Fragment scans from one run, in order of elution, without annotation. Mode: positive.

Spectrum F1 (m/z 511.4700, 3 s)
98.858 21
113.902 18
147.184 16
160.821 23
189.187 17
215.269 16
216.151 16
293.227 84
311.323 100
365.661 16
369.254 17
379.726 20
383.774 49
390.328 16
392.765 33
395.452 16
399.465 77
409.177 26
410.470 22
412.418 16
420.043 32
421.340 28
424.760 40
451.712 18
459.878 19
468.806 21
474.436 36
492.926 32

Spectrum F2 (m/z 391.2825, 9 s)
71.090 14
113.048 33
148.959 100
166.973 18
261.187 12
279.108 51
373.226 10

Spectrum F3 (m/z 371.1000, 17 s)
110.969 9
129.021 17
147.043 8
219.122 4
241.209 8
286.303 4
310.981 8
327.164 4
330.226 5
343.348 5
355.215 100
356.928 6

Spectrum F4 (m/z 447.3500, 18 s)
98.984 16
141.103 51
149.015 12
167.057 5
267.138 6
277.169 5
289.009 100
299.017 4
303.181 4
307.152 10
375.120 6
383.988 7
384.836 6
387.054 4
388.003 5
403.164 8
405.117 3
429.076 14
430.115 9
431.099 52
432.108 6

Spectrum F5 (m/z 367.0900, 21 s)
103.993 3
109.040 3
151.129 4
173.111 10
175.163 8
182.879 3
189.033 4
255.211 5
257.216 4
275.281 8
283.798 4
287.058 7
297.183 10
306.966 21
307.871 20
309.090 100
313.304 8
324.140 8
340.071 63
341.111 5

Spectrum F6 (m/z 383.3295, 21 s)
81.042 26
109.097 17
145.144 16
149.186 15
159.058 17
161.022 28
163.105 18
164.932 16
175.062 26
199.205 17
200.853 17
205.193 28
225.182 19
245.291 15
251.113 41
253.240 21
267.299 19
270.998 24
285.039 11
291.043 12
305.138 14
319.750 26
322.661 17
327.240 40
339.088 12
342.044 13
365.444 100
366.343 25

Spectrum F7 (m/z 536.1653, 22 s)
220.069 3
281.122 38
299.066 16
311.317 9
366.074 3
436.908 7
461.408 6
475.966 5
492.367 7
493.055 3
503.183 66
517.489 6
518.712 18
519.329 100

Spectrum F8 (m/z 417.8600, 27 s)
165.115 19
215.117 4
270.017 27
281.216 5
285.222 8
297.206 12
305.002 13
308.290 13
313.970 28
320.025 12
329.029 7
333.202 6
333.970 5
341.168 12
355.104 18
357.998 12
399.378 19
400.080 25
401.006 100

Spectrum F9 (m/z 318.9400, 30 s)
89.011 11
98.922 18
124.109 11
151.077 16
159.118 8
205.031 17
209.020 6
217.112 15
221.063 21
223.225 10
239.140 24
258.918 47
268.933 8
276.104 31
277.335 8
278.871 21
300.899 100
303.279 14

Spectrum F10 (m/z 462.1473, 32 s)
167.028 4
170.114 7
215.121 4
216.215 3
289.173 4
290.280 6
303.059 4
308.212 6
314.234 5
370.779 3
372.169 12
386.350 3
388.300 6
390.714 5
403.395 11
404.373 15
427.479 7
439.117 4
444.011 39
445.128 100

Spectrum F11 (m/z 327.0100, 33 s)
89.112 3
99.082 7
104.960 5
128.881 5
163.997 4
174.970 9
181.156 10
185.052 8
196.946 13
209.050 3
223.061 7
224.158 6
225.168 9
241.972 7
242.951 11
251.035 100
253.052 10
267.044 12
269.227 13
273.087 5
281.281 8
282.071 5
283.094 15
300.963 4
308.971 42

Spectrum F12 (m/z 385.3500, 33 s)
96.955 11
119.120 4
145.108 11
163.178 4
173.107 4
207.218 10
219.096 5
228.204 4
242.940 5
246.040 4
253.208 4
255.119 10
273.180 12
283.233 4
308.947 4
311.260 4
322.967 10
324.714 5
327.342 8
339.318 6
341.783 3
343.197 5
357.330 10
362.882 4
365.923 7
367.259 100
368.414 9
369.294 6

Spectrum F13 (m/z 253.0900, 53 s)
59.010 12
103.018 5
111.098 21
120.070 10
153.084 14
159.161 8
174.994 9
177.193 5
181.074 4
183.163 8
209.159 12
211.131 21
212.850 9
217.191 54
225.238 22
235.239 100

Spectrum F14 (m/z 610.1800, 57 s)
253.204 5
299.258 4
313.321 6
355.178 100
489.153 9
505.280 5
512.487 13
525.345 6
550.063 6
575.619 7
577.455 7
592.187 33
593.335 14

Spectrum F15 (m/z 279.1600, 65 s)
93.061 4
149.122 43
167.099 6
204.061 11
205.088 100
205.848 3
219.021 5
238.185 3
243.291 13
251.258 6
261.236 13

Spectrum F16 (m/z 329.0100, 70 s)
147.123 8
174.944 3
176.974 5
179.056 6
183.033 5
187.076 9
209.030 8
251.070 40
252.904 100
269.223 17
285.120 7
287.832 4
311.118 14
312.206 13

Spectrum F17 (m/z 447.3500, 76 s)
85.122 23
99.133 19
141.039 50
148.966 4
289.152 100
307.265 13
365.847 3
375.025 10
386.019 4
389.201 3
403.271 5
421.732 5
429.044 24
430.010 4
431.128 50

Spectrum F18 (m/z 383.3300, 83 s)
149.167 4
150.073 8
151.103 11
155.171 8
159.089 5
177.182 4
189.079 6
191.126 8
192.200 14
203.185 15
211.058 3
219.079 4
239.301 10
241.130 8
248.092 6
253.248 3
264.896 5
271.192 8
284.998 17
301.321 5
323.150 52
324.041 8
324.991 4
340.005 6
347.270 10
349.260 7
365.218 100
366.438 4

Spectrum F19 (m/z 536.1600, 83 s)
281.054 26
298.983 9
391.801 5
407.066 5
476.135 4
499.179 3
503.168 41
518.038 7
519.159 100

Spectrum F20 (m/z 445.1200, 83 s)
222.233 3
241.092 4
340.994 8
359.193 4
381.321 6
385.760 10
410.289 4
417.713 7
427.280 12
429.218 100
436.858 10

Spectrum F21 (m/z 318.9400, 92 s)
109.089 5
128.049 3
189.105 8
196.159 4
226.202 10
252.165 10
258.861 32
275.062 4
275.846 3
279.090 4
292.976 9
297.099 3
301.002 100
302.063 11

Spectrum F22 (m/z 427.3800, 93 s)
129.013 35
135.995 6
140.976 4
147.031 4
185.066 14
269.188 100
283.164 4
287.315 20
301.017 3
315.341 11
326.160 4
329.060 8
339.061 3
351.277 4
366.981 5
409.133 22
410.168 6

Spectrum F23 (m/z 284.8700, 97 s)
98.988 4
153.021 10
156.996 13
173.004 10
180.869 6
182.033 8
185.160 7
203.031 18
209.166 12
225.207 8
249.195 43
266.153 39
267.089 100

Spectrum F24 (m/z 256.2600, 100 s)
174.145 5
179.156 15
195.160 19
197.100 9
211.845 6
213.107 12
214.212 27
214.945 8
226.114 7
227.090 21
229.252 9
238.151 100
239.131 58

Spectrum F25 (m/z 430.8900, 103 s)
168.991 9
180.152 12
191.071 13
209.013 23
210.960 37
253.093 7
275.122 10
286.822 10
318.965 100
320.917 94
322.230 17
333.042 10
341.001 30
342.120 33
343.176 15
359.303 20
365.440 10
367.346 8
371.096 38
372.092 9
373.025 23
385.236 13
386.888 21
390.098 7
395.251 7
413.185 15
414.331 19
417.170 15

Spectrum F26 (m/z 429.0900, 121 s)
111.928 6
163.043 6
270.277 4
287.240 6
302.917 4
309.094 9
315.332 4
316.253 7
318.959 47
328.913 5
331.328 6
341.043 100
341.977 10
344.173 5
345.023 10
350.032 5
351.317 5
359.068 29
366.940 11
369.081 13
371.097 18
371.759 4
379.331 9
384.158 5
385.204 8
402.085 4
411.263 32
412.410 11

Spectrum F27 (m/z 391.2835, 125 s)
112.995 41
148.935 94
167.029 31
231.191 5
261.243 19
279.117 100
327.700 4
331.039 6
373.092 8

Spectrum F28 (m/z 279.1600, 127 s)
110.999 4
147.181 5
149.103 21
205.031 100
219.085 9
243.237 12
261.138 19

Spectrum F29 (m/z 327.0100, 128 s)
89.022 3
139.148 4
174.958 4
176.211 4
207.255 10
209.231 4
221.143 16
237.108 4
251.021 100
255.283 9
264.203 3
267.208 4
277.189 4
285.973 6
301.037 19
309.296 14
318.373 8

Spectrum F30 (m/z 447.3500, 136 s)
85.094 5
99.069 15
141.164 75
149.005 8
199.192 4
209.102 3
241.149 5
242.932 5
289.166 100
291.295 5
300.938 4
307.200 27
324.286 3
335.704 7
337.198 5
345.866 10
349.297 7
361.025 17
376.258 6
385.027 3
387.125 10
404.781 11
419.928 15
421.053 5
425.035 4
429.238 17
429.978 26
431.170 68

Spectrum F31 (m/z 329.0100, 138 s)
99.070 3
101.120 7
103.017 4
146.092 7
155.909 7
175.025 11
177.151 4
236.152 4
240.914 12
250.997 35
252.914 100
255.264 4
258.107 6
269.101 6
270.250 4
271.308 8
284.342 8
293.255 10
311.070 35

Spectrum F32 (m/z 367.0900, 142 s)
125.023 4
136.926 3
175.111 5
219.248 6
241.300 3
268.101 5
292.728 4
306.893 9
309.094 100
321.261 5
322.839 5
326.986 4
340.227 36
349.146 29
358.814 5

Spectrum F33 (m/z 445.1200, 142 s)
341.192 9
369.271 13
383.202 3
401.344 5
402.829 5
427.188 16
428.381 5
429.235 100
436.780 3

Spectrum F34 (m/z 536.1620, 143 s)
281.120 34
299.014 20
476.903 6
503.141 51
517.464 9
518.312 15
519.216 100

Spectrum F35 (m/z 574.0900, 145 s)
136.001 12
216.087 3
232.141 9
324.731 4
339.281 3
348.144 45
428.103 7
485.309 5
524.152 100
542.217 47
556.254 4
557.636 4
566.055 4

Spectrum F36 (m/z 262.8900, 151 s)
129.090 22
132.137 17
151.016 4
159.929 5
164.864 13
189.118 4
204.036 12
207.084 19
227.240 9
239.925 9
242.790 19
244.086 31
245.117 100

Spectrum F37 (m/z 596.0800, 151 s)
158.044 11
200.932 37
216.987 9
234.997 6
250.093 100
267.022 7
296.953 60
314.964 39
346.990 61
370.053 27
443.014 4
450.018 51
596.074 6

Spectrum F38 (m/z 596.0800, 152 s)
232.111 4
250.024 71
253.921 5
267.065 8
296.902 37
313.158 6
315.057 11
347.118 10
370.115 64
393.011 33
429.167 5
443.095 25
450.070 18
461.104 49
528.134 3
537.373 4
546.196 39
563.536 3
564.173 100
577.596 5
578.545 4

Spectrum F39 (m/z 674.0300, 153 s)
108.942 5
131.001 6
143.019 6
184.096 5
274.122 6
277.009 9
295.012 5
318.845 5
323.019 10
358.927 37
396.381 7
464.507 7
470.954 56
525.026 5
555.484 6
562.005 47
585.267 6
604.334 5
614.183 6
631.035 9
674.034 100

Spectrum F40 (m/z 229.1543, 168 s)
88.049 6
114.099 5
116.128 12
121.125 8
123.956 4
125.031 5
136.144 6
142.073 5
152.989 9
155.027 17
165.193 3
169.064 3
170.108 22
171.012 29
175.083 14
182.135 10
183.120 40
183.846 8
193.153 14
194.137 16
197.078 15
211.105 100
212.177 25

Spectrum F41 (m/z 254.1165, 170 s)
59.021 32
137.930 3
165.096 3
166.096 5
180.068 5
194.041 4
208.228 8
209.103 100
219.066 36
222.108 8
226.270 14
236.095 59
237.122 26

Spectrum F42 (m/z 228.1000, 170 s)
124.087 6
150.066 5
182.092 64
196.072 11
228.098 100

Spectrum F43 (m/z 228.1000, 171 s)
96.037 6
119.055 6
124.034 11
140.139 3
144.073 7
156.155 5
169.026 9
170.085 12
171.083 4
175.194 8
182.097 50
185.104 5
196.067 49
200.194 5
201.160 6
210.174 100
211.159 52

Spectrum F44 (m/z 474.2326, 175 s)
123.082 6
159.073 4
216.082 97
260.102 100
298.227 8
342.226 8
411.293 5
429.185 19
439.319 3
456.451 5
457.442 7
463.181 7
465.994 22

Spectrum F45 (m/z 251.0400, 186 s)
95.049 4
122.096 3
126.022 44
130.050 5
133.065 9
136.062 100
137.045 21
137.065 47
153.070 5
233.035 5

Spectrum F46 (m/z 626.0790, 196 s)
134.019 100
140.068 25
167.032 9
176.040 33
180.098 3
184.073 3
186.995 6
202.990 3
216.022 16
226.105 9
227.110 6
251.137 27
298.025 54
323.038 5
329.091 9

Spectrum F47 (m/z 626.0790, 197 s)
298.115 5
379.174 3
423.227 4
461.471 7
462.133 62
479.424 6
509.344 6
543.272 5
544.134 100
566.016 4
608.496 3

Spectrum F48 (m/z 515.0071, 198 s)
104.992 32
186.995 100
268.998 50

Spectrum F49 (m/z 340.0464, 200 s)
134.019 14
176.008 13
176.040 100
176.065 15
243.071 3

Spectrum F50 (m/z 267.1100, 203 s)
108.994 15
122.026 17
131.080 3
139.057 9
144.820 90
155.060 15
184.891 100
208.080 53
209.188 5
235.098 6
249.215 16
250.297 4

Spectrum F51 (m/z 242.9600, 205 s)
78.952 57
126.121 4
145.079 6
160.897 100
166.187 9
183.022 26
183.996 33
185.151 5
190.089 4
199.201 14
211.104 10
224.082 7
225.055 6
226.095 5

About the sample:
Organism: Papio anubis
Instrument: LTQ Orbitrap Velos (Thermo Scientific)
Preparation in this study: Lipid extraction from fetal left ventricle tissue; nanoACQUITY UPLC HSS T3 reverse-phase column, positive ESI, LTQ Orbitrap Velos, m/z 200-2000.
Run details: material: fetal cardiac tissue
Dataset: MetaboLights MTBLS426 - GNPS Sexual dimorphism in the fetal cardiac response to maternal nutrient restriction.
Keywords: Papio anubis
